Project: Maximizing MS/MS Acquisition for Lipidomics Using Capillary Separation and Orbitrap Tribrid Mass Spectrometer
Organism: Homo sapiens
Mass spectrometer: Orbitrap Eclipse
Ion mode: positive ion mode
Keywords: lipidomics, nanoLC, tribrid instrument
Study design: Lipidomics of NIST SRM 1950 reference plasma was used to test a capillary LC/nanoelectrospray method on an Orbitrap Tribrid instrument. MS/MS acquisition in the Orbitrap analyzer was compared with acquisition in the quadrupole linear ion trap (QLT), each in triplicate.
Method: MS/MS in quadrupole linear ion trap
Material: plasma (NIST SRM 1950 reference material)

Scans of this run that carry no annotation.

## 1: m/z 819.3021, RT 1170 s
449.4750 13
310.1900 22
299.3660 32
281.3411 15
263.2921 52
253.2390 23
245.2250 100
235.0751 14
193.0320 17
184.0630 62
165.1170 27
163.1281 14
161.0940 13
155.0990 74
151.0900 23
137.0630 29
133.0331 13
121.1470 19
119.1441 13
110.9561 23
109.0990 17
100.1300 21
97.0820 47
95.0101 56
92.9860 18
83.0030 47
81.0270 47
70.9280 13

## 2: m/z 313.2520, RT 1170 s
295.1000 1
257.1450 1
225.0750 2
148.9861 46
99.0581 3
95.0720 1
91.0611 100
71.0120 2
57.0430 6

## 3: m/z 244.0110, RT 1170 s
233.9720 3
226.1550 9
215.9410 11
197.9440 4
188.0220 7
180.1431 4
169.9591 4
167.1121 3
161.8690 3
159.9500 34
157.9010 6
142.1060 3
135.0150 3
132.0020 3
129.9250 5
123.0811 3
113.9850 3
112.0650 7
109.0420 3
97.1340 4
84.9590 7
83.1141 100
81.0800 3
73.0260 21
69.0651 4
57.9661 4
56.9820 4
54.9450 70

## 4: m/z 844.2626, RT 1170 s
826.8610 11
826.4570 18
808.2921 14
713.8010 12
672.2270 43
661.4130 15
637.9840 13
633.9320 18
628.0551 25
590.2421 49
589.8901 58
585.8661 14
498.7650 15
387.2531 15
323.2370 14
293.3540 39
293.0180 31
283.0540 12
274.8571 17
240.2140 17
219.1910 14
195.2350 11
186.0801 16
184.1770 100
97.0580 17
95.0730 15
83.1201 20
74.0300 15

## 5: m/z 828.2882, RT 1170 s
812.4500 29
798.4050 31
784.2770 26
769.6060 21
740.1121 66
739.4200 29
726.2601 39
725.0961 40
711.4440 37
698.4510 26
697.4250 39
684.1470 45
670.0650 43
655.9720 35
655.0640 29
641.4451 40
627.2810 39
614.3130 22
613.9170 26
599.1220 38
572.0060 28
571.4360 30
570.8500 28
569.9321 37
558.0140 52
557.0210 30
184.0591 100
123.9651 19

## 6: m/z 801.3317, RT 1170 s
784.2550 40
783.4510 8
766.6270 5
615.2010 5
611.0620 10
547.2060 6
529.3511 5
517.9401 26
513.2680 6
485.9471 6
401.1651 8
369.4210 7
368.1710 6
361.2190 5
328.2910 82
284.2870 6
267.1900 18
210.8971 5
185.1630 14
184.0740 100
167.1890 6
123.1290 10
96.9880 24
95.0510 29
85.0690 21
83.0501 16
80.9570 6
71.0630 14

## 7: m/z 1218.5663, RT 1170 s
1045.1890 5
954.1430 11
841.6170 4
828.6230 5
828.2720 5
815.2350 5
767.4280 22
765.6230 8
738.7020 6
724.5600 5
710.2410 15
668.0671 17
654.3090 4
653.9320 5
650.1031 8
628.1770 9
612.0080 9
583.9460 6
573.6930 5
552.0790 4
535.2080 5
417.2630 10
413.2141 100
303.2901 4
301.1540 9
296.8510 7
196.9651 5
189.1370 6

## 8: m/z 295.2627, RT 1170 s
277.1901 4
263.2070 2
249.2030 3
239.1800 3
227.0701 22
225.0661 100
221.1180 5
193.1220 3
175.0531 4
161.0470 3
149.1120 2
147.1021 2
137.1170 5
133.1430 3
121.1150 3
111.1140 3
109.1291 5
101.0820 2
96.9940 4
95.0550 5
91.0890 26
85.0640 3
80.9900 4
73.0011 23
71.0610 4
69.0400 5
57.0041 16
54.9480 3

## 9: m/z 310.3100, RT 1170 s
293.2780 14
292.9720 10
292.0060 14
268.3070 17
265.0681 34
254.2161 13
250.1990 21
209.0481 11
163.0811 19
149.0150 20
137.0861 11
135.0471 18
128.0620 18
111.0520 20
109.0150 19
101.0561 100
97.1021 52
95.1271 35
85.9580 11
85.0260 19
83.0861 46
72.0210 36
71.0750 36
69.0440 38
59.9611 20
58.9411 66
56.9461 63
54.9570 19

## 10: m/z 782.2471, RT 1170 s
751.5720 2
695.7490 2
688.7650 2
659.1451 2
605.3010 2
600.3470 5
592.6201 2
526.7790 1
477.2900 2
466.2340 2
443.6900 2
424.4030 2
413.4420 9
393.2341 9
391.1540 2
348.9011 1
340.1330 3
265.1740 2
254.9870 2
239.1280 2
235.2331 2
210.1731 2
185.1190 10
184.0210 100
125.1371 4
123.1040 2
88.0820 2
86.0591 5

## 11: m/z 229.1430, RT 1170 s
187.1100 3
173.0290 5
169.0370 4
150.9840 11
145.0960 3
142.1000 3
140.9491 4
134.9831 3
123.1350 4
115.0690 11
114.1170 18
111.0140 5
109.0950 4
108.1040 14
105.0600 6
101.0290 3
100.0461 100
96.9220 4
95.1240 8
89.0440 3
88.0630 10
83.0870 6
70.9191 5
70.0170 4
69.0560 24
67.0160 4
57.0670 4
54.9070 12

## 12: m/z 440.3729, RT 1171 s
423.2710 8
422.2340 6
405.6780 7
405.2910 7
384.7300 6
384.2140 9
381.2360 8
380.2650 18
342.2500 4
341.3661 5
340.3621 100
300.2291 16
283.3021 24
184.0340 9
174.1120 69
166.2150 5
164.0190 5
156.0170 18
150.9610 5
123.1180 8
101.0350 5
97.1170 15
89.0410 8
85.0591 9
83.0270 11
80.9810 6
62.0480 6
56.9411 4

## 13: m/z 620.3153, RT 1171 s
602.3760 20
479.2961 10
340.3651 9
339.1480 18
322.3860 11
321.9930 18
310.2690 81
293.3391 7
292.2080 100
267.2190 8
266.2751 23
239.1631 9
184.1820 17
152.0821 8
141.9950 7
133.1320 12
124.0841 11
109.0570 26
102.1140 10
100.0441 7
97.0950 15
95.0070 21
85.0750 15
83.0380 14
81.0510 15
71.0310 9
68.9710 16
67.0310 10

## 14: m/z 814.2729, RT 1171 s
796.2350 2
780.7090 4
768.5551 2
756.3221 2
740.2230 2
726.6510 4
726.2631 10
700.4740 1
698.0721 2
697.2920 2
656.0200 2
654.0170 2
642.0521 2
616.1531 2
585.4070 2
556.8710 3
542.8470 2
429.2961 2
414.2411 11
413.4960 5
413.1571 9
398.7270 2
336.2031 1
263.2880 3
184.0771 100
130.0781 1
124.9430 2
86.0950 4

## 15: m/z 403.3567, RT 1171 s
385.4320 11
347.1950 15
314.1590 7
301.1741 7
300.1260 9
296.0680 21
295.0280 7
291.0530 16
245.2661 7
240.0560 16
238.9310 10
225.9751 23
225.0240 20
222.0980 13
221.0010 14
185.1201 8
171.1370 20
149.0570 12
137.0500 100
128.9481 7
111.0970 11
99.9490 15
99.0500 40
97.1171 9
83.1021 11
71.0711 9
69.0031 11
57.0000 9

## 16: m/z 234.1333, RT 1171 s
217.1510 100
216.1390 8
206.1220 7
199.0080 7
193.2160 3
179.0900 4
178.2060 3
174.0880 4
173.0361 91
154.9770 92
146.9640 9
129.0010 13
122.0441 5
111.0181 58
101.1100 22
99.1010 3
97.1280 3
95.0330 5
93.0101 4
89.0870 9
85.0661 3
83.0470 11
71.0070 3
67.0500 4
59.0350 3
56.9460 12
54.9441 13
42.9500 7

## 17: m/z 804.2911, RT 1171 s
745.3810 9
414.3481 90
413.3820 100
326.1910 11
310.3840 31
308.2630 67
282.1220 13
280.1880 25
267.3091 9
265.1691 40
264.1941 12
247.1520 11
184.1260 46
169.1310 25
151.0380 10
141.9951 12
128.0691 17
126.0770 30
123.0100 18
111.0390 13
109.0201 19
99.0800 14
98.0070 9
95.1011 31
84.9810 12
83.9930 20
82.9870 14
70.9870 9

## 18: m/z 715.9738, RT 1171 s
605.9691 45
591.9141 21
578.9540 51
564.9030 19
563.9061 14
543.2430 16
542.7700 23
521.8780 8
515.4271 9
514.8580 33
510.9700 100
510.0260 9
490.0350 15
483.7851 40
480.0021 7
472.8420 8
468.9230 71
467.8730 10
441.9620 19
440.8110 9
426.9440 29
425.8320 8
401.0890 6
400.6640 13
399.7610 28
398.9750 7
384.7201 58
356.6680 24

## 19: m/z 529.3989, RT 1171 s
512.3940 28
495.4420 2
485.9200 1
474.4010 5
473.0420 1
456.1390 2
418.2770 2
401.3240 2
369.2470 2
347.3061 3
346.3420 1
292.1280 1
258.0740 2
184.9910 23
184.1190 100
124.9261 2
109.0241 1
105.0650 17
104.1040 81
102.1271 2
89.0741 1
87.9310 2
86.9601 1
86.0330 4
74.0420 1
59.9600 3

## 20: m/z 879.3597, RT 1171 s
717.7101 4
657.5260 3
651.7160 4
649.3330 3
620.2650 3
590.0551 6
578.4730 4
533.9900 5
533.5941 4
490.3401 5
489.9651 18
446.4420 4
399.0580 5
350.1200 4
270.9691 3
264.0130 5
227.9990 4
222.0110 3
219.2221 3
184.0341 26
182.1550 4
167.1611 5
136.8640 4
131.0990 4
97.0551 3
94.9320 4
83.0560 6
74.0491 100

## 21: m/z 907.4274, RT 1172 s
826.4150 5
644.3040 5
627.8610 5
528.4740 4
490.3200 5
430.0180 6
428.9881 13
359.9580 5
359.0080 20
355.3100 6
354.9920 20
343.0310 5
341.8820 7
340.9601 5
311.1200 5
305.7340 6
300.0141 4
299.3331 4
298.9180 7
285.2380 6
239.0191 18
225.0220 5
185.2391 4
184.0800 12
121.1260 8
102.1111 100
101.0780 5
85.0561 14

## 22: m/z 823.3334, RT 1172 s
806.5840 5
788.1990 2
773.7770 3
687.1700 2
639.3400 2
616.8851 3
558.6710 3
535.0530 4
534.3071 7
490.9190 7
490.1370 8
489.7950 8
451.2530 3
425.8510 3
424.3810 44
423.2650 24
345.9601 4
340.3501 6
310.3811 3
266.2030 6
186.2400 4
184.9671 9
183.9940 100
168.0700 3
123.1071 4
110.0920 4
109.0870 3
97.0170 9

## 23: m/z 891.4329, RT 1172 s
873.5180 2
867.3110 2
827.8020 3
806.4221 2
747.2840 2
679.6801 2
627.1700 3
590.5910 2
547.3331 4
513.2070 2
495.1290 3
479.3750 2
422.8110 2
378.1660 2
377.2851 2
351.0530 3
316.3451 2
315.3690 2
294.8600 2
281.8961 2
224.2410 2
214.9830 2
184.0801 4
102.1211 100
96.9760 2
95.0350 2
87.0211 5
85.1211 14

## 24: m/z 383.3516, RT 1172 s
365.2700 1
285.2631 7
267.2921 28
249.2670 8
207.2520 1
193.1741 2
179.1790 2
165.0851 3
151.1430 5
137.0930 12
117.0590 1
113.0630 1
111.1460 21
99.1350 4
97.1251 45
95.1210 75
85.1031 62
71.1040 84
69.0900 22
57.0391 100
55.0770 8

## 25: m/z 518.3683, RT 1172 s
502.3391 21
446.4810 2
419.2480 1
383.3690 3
382.2860 1
366.4220 7
348.4250 10
337.1560 2
257.9610 2
184.0540 100
159.9440 1
158.9991 3
104.1261 71
102.0590 1
86.1200 5
81.0410 1
59.9810 2

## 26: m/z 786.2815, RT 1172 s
603.2480 4
602.3320 3
580.6310 4
309.9160 4
309.3080 60
308.3270 36
291.3430 7
283.1351 3
265.1990 20
264.2991 12
206.9500 4
185.0060 18
184.0331 100
182.0470 4
181.0050 4
178.1950 3
169.2000 3
156.1180 4
155.1550 9
154.1080 4
149.0370 4
128.1060 3
127.0201 13
126.0760 20
114.0951 4
86.1131 7
83.0741 7
70.9660 3

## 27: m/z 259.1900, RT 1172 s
241.1081 45
203.1690 41
189.1190 56
185.0370 26
177.2141 49
175.0590 67
163.0610 58
161.1250 42
149.1261 100
147.0690 30
135.0520 53
133.0170 24
129.0490 36
123.0580 32
121.0821 52
111.1490 66
109.0440 70
106.9781 37
104.9681 37
101.0251 40
99.0400 33
95.0950 38
83.0471 28
81.0000 40
71.0751 32
68.9260 33
56.9670 62
54.9230 34

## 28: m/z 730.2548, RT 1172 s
686.3610 6
674.1920 2
632.1650 2
618.1020 2
547.9910 1
534.0460 40
489.9860 100
489.4231 2
252.2171 14
196.2230 2
184.0840 3
182.0861 2
168.0721 2
154.0770 3
139.9881 4
126.0721 3
125.0791 2
112.0980 2
111.0451 7
98.0610 3
97.1271 19
85.1070 3
83.0540 17
73.9781 7
71.0570 5
69.0130 17

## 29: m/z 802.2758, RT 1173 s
784.2701 16
619.3110 10
324.2371 32
306.2821 57
286.2650 7
281.1610 10
280.2401 100
263.1620 12
262.2830 9
261.9691 7
245.1571 18
221.2620 8
184.0810 54
155.1271 11
154.1321 8
137.0171 14
123.1530 19
119.1180 8
111.0321 8
109.1040 26
98.0170 7
97.1200 16
96.0680 8
95.0741 54
83.0740 31
81.1010 46
70.9040 7
68.9860 10

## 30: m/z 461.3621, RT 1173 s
443.3640 22
425.3890 17
401.3120 45
397.3541 33
383.3951 100
229.2130 12
221.2150 9
219.2080 13
205.1080 30
193.0880 9
187.0660 38
173.0420 26
163.0210 9
151.1040 13
149.0250 20
137.0160 25
127.0871 11
123.1080 25
111.1010 14
109.0930 25
97.1161 12
95.1340 29
85.0891 21
83.1000 15
81.0591 26
71.0820 19
68.9891 11
56.8890 17

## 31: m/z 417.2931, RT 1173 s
361.2140 100
305.1641 39
249.1140 8
56.9881 2

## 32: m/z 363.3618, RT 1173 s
345.2510 11
307.0920 100
306.0740 37
305.1480 4
251.0560 66
250.0180 33
249.2760 5
248.8950 6
202.1020 4
194.9960 3
151.1021 3
149.0300 38
137.1560 3
135.1710 3
123.1100 12
121.1370 6
111.1040 4
109.1400 8
107.1360 3
102.0320 3
95.0381 8
85.0601 6
83.0751 9
81.0750 9
70.9790 6
69.0151 8
58.0070 3
57.0890 33

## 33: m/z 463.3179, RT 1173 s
446.2230 14
445.3980 28
430.1740 36
427.3121 6
407.2420 10
360.0080 100
358.9380 43
342.0970 21
340.8180 4
325.9200 3
224.9540 5
223.1040 5
193.0361 3
167.9750 3
167.0171 8
165.1230 6
150.0711 4
149.0361 12
125.0770 3
123.0621 4
121.0131 3
109.0510 5
97.1330 6
94.9950 4
91.0601 13
72.9150 15
71.0361 4
69.0681 3

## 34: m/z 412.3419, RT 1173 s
394.3451 1
356.8470 1
356.3420 1
314.3290 31
313.9550 2
312.3071 4
306.2540 1
202.1690 1
184.1690 1
123.1421 3
117.0770 100
99.0200 15
97.0560 1
86.9430 2
85.0810 2
80.9290 1
71.0051 4
56.9830 3
54.9621 4

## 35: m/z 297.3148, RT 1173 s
283.0851 23
282.7240 16
281.0480 13
279.1610 20
241.0790 20
227.0280 100
226.0840 28
225.0201 48
185.1751 12
135.1471 14
133.0571 42
123.0820 14
121.0360 23
111.1010 20
109.0471 20
107.0120 13
97.0960 57
95.0501 24
93.0870 16
90.9480 42
85.0341 31
83.0701 45
81.0100 37
72.9691 20
71.0360 30
69.0390 49
56.9530 57
54.8921 38

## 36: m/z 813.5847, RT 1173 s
423.3510 11
413.2661 100
368.3611 2
301.1360 8
185.0740 1
184.1120 11

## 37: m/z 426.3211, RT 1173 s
426.3271 100
408.4560 7
402.4800 6
402.1760 10
391.3411 7
370.3160 40
368.4140 58
349.0100 6
326.2880 8
314.0930 12
311.2411 32
271.0610 16
246.2350 80
245.0910 59
229.0060 22
203.0900 6
202.1091 68
184.1761 6
162.0050 6
145.1040 9
123.1171 36
102.0280 10
100.9990 12
85.0011 6
81.0091 11
71.0760 9
59.0571 6
57.0020 11

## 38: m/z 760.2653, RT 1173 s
744.2430 11
703.6370 14
638.1870 12
534.3461 18
533.8790 13
525.3480 15
514.9720 13
490.0450 18
433.1081 12
360.9300 11
359.8470 15
301.8120 29
300.9231 18
299.9280 13
299.0081 19
284.1990 32
283.1671 42
282.3480 17
266.1910 100
240.0891 40
238.1871 24
183.9921 81
168.1341 22
153.9991 11
123.0811 25
112.1350 21
98.0251 20
81.0310 41

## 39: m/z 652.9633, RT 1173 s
637.3280 66
610.5340 14
586.1320 25
585.8250 14
581.2690 99
554.0751 100
526.8771 48
525.9160 14
525.4450 17
520.9720 9
515.6710 12
512.3801 15
511.9240 40
511.0181 14
509.6960 17
496.8700 21
484.9220 16
480.1790 16
469.8700 42
442.6960 28
428.0740 16
427.7320 27
415.9601 11
399.6620 12
385.8210 27
384.6760 21
373.7210 9
95.0191 9

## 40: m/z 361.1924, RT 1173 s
305.1740 100
249.1270 72
57.0171 10

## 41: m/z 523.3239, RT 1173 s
505.3380 15
487.3921 3
469.3310 2
467.3030 2
463.3730 100
462.8761 2
446.1561 3
430.3020 2
403.2590 9
381.3210 8
365.2550 19
351.2340 2
340.2101 3
298.1830 2
251.0481 2
237.0000 2
225.1800 2
185.1250 17
184.0900 54
183.0171 2
159.0170 2
137.1671 3
133.1320 2
122.9860 2
95.0660 2
86.0910 4
85.0051 3
70.9371 2

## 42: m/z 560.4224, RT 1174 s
543.4481 1
474.2860 3
418.2310 3
417.2550 2
362.1991 2
89.0930 19
88.0991 100

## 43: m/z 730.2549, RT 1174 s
687.2430 10
686.8961 4
535.0650 31
534.2170 31
533.7380 8
491.0481 91
490.4170 26
489.9810 100
271.2100 4
253.2540 20
252.1870 11
227.1781 27
226.0750 11
197.0861 4
184.0760 6
154.0600 6
140.1160 5
127.0651 4
126.0391 4
112.1470 7
111.0940 8
98.0891 15
85.0191 5
84.0711 13
74.0680 7
70.9851 9
70.0391 6
68.9910 34

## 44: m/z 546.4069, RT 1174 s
528.5590 2
511.2900 1
490.3201 2
487.2721 7
473.3300 36
434.1950 1
417.2281 49
409.2821 1
361.1260 35
308.2610 1
305.0280 1
291.3350 2
209.0990 1
184.0321 7
158.9041 2
133.1221 3
120.9891 2
104.0650 8
97.0590 1
89.0390 2
88.0880 1
86.0670 1
85.0440 1
74.0081 100
71.0180 1

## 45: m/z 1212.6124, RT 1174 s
1043.7910 6
922.0890 19
884.8251 7
860.7681 4
829.7651 13
813.1230 16
812.4110 100
738.0960 7
722.4610 9
671.8300 6
628.6920 7
622.3550 4
599.2710 3
592.5560 6
559.4371 9
506.9830 5
465.3081 9
423.4570 15
397.1460 6
393.1430 8
275.1300 7
259.1140 8
219.2510 3
209.9890 5
184.0140 17

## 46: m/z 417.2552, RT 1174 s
383.3531 100
362.2371 83
361.2670 16
341.3611 22
306.1520 27
305.1480 13
285.3370 1
267.3051 7
250.0910 4
249.1530 6
137.1040 2
123.1401 2
117.0881 25
111.0920 2
97.1020 5
95.1261 5
83.1091 3
81.0960 3
71.0701 6
69.0940 1
67.0361 1
56.9831 10

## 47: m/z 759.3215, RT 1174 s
742.3500 24
519.8640 2
504.0451 1
490.1180 1
477.1220 2
476.0650 2
415.9281 1
359.9151 2
359.0780 3
299.9950 2
299.0400 4
287.0391 1
286.3361 100
184.9700 2
184.0011 23
103.9840 2
72.9900 1

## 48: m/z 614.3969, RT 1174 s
473.3710 65
467.3221 2
418.0561 1
417.2751 100
370.3950 18
369.3781 15
368.4060 7
362.2001 2
361.2621 82
357.0890 1
356.1310 3
340.1801 1
332.2081 4
313.2340 3
312.3140 1
311.2390 1
305.2000 5
299.9260 2
283.2891 17
142.0760 6
133.1250 3
124.0991 8
123.0740 6
100.0430 1
95.0261 2
89.0600 4
88.0850 2
81.0600 1

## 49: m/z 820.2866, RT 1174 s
802.9880 11
774.1821 17
761.6620 15
637.5110 100
609.3050 11
523.2571 9
510.2330 9
496.1190 11
490.2220 12
489.7111 10
271.1540 9
263.2740 50
239.1941 20
185.1861 12
184.1551 88
164.9511 17
137.0230 12
121.1001 12
120.0961 10
111.0861 17
109.0301 72
97.1131 35
95.0881 74
90.9981 12
86.0730 28
85.0690 8
82.9510 39
81.0250 40

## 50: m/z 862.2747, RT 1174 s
844.1230 23
804.6340 22
772.3480 49
652.6161 26
633.9120 20
632.5180 17
590.2300 44
589.8990 63
589.5640 37
541.5440 17
534.4191 18
533.9720 31
521.7120 24
490.5460 26
490.1011 40
465.2910 25
416.3530 18
398.6730 26
283.2620 30
282.1591 36
266.2951 52
232.0590 19
210.0950 18
184.1130 88
110.9610 26
97.0491 100
93.0060 19
88.1190 20

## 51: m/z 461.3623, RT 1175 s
445.1870 2
444.3960 3
429.1190 28
406.3500 5
402.2490 4
384.4190 6
358.9840 100
343.0870 4
340.9970 12
325.0850 2
321.1570 3
284.7250 4
225.0891 4
223.0760 3
216.0311 3
202.1550 2
184.1950 1
173.0130 2
166.9841 8
148.9680 8
143.0250 2
137.0840 1
124.1170 2
95.0471 2
91.0591 13
81.0180 2
73.0371 13
57.0100 2
